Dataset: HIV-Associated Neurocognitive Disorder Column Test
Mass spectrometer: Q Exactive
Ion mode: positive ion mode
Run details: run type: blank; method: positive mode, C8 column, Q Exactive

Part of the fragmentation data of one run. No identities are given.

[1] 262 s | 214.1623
Ion m/z	Abundance
61.0109	13
79.0213	44
90.9037	8
93.0368	23
95.0161	46
102.0375	8
107.0522	10
117.0730	18
118.0324	7
131.0888	14
131.9298	16
135.0841	7
149.9405	100
167.9512	19
172.9566	28
173.1361	31
191.1463	45
214.1630	17

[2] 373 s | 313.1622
Ion m/z	Abundance
84.9599	14
102.9705	7
113.0574	100
123.0420	6
157.0477	5
192.9114	14
201.0373	60
210.9218	13
213.1101	50
220.9059	6
238.9162	8
248.9006	27
257.0998	65
266.9117	32
271.9174	8
284.9227	6
289.9263	7
313.1626	43

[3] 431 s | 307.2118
Ion m/z	Abundance
84.9012	5
109.1159	6
149.0238	6
153.0040	11
155.0195	19
171.0142	100
223.1183	10
239.1136	38
307.2150	22

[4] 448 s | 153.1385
Ion m/z	Abundance
70.9422	20
88.9525	14
89.0021	5
98.0074	6
106.9631	8
111.0807	2
111.9685	38
112.0181	6
129.9791	32
153.1388	100

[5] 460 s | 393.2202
Ion m/z	Abundance
307.1361	18
309.1522	24
311.1663	17
325.1469	10
327.1623	33
329.1778	100
347.1887	85
350.1815	5
352.1931	35
352.2325	4
365.1980	11
370.2046	24
393.2206	9

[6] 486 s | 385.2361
Ion m/z	Abundance
96.8901	2
123.0418	12
137.0576	5
137.8702	2
184.0736	11
197.0796	3
255.1215	4
264.2690	5
287.1265	4
319.7702	3
339.1150	3
385.2356	100

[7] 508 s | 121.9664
Ion m/z	Abundance
56.9654	9
62.9296	81
79.0182	22
88.0234	22
103.9557	6
121.9664	100

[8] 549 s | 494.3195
Ion m/z	Abundance
57.0705	31
91.0544	4
253.0427	65
309.1055	67
365.1681	100
406.1954	7
421.2291	26
477.2920	8

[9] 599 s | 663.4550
Ion m/z	Abundance
57.0704	21
327.0782	22
383.1409	44
439.2039	68
495.2666	100
551.3288	38
607.3928	18

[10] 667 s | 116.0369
Ion m/z	Abundance
58.0655	4
74.0967	7
75.0106	100
93.0367	9
116.0369	17

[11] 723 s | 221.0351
Ion m/z	Abundance
84.9599	12
154.0290	10
156.9695	5
198.0189	100
221.0350	23
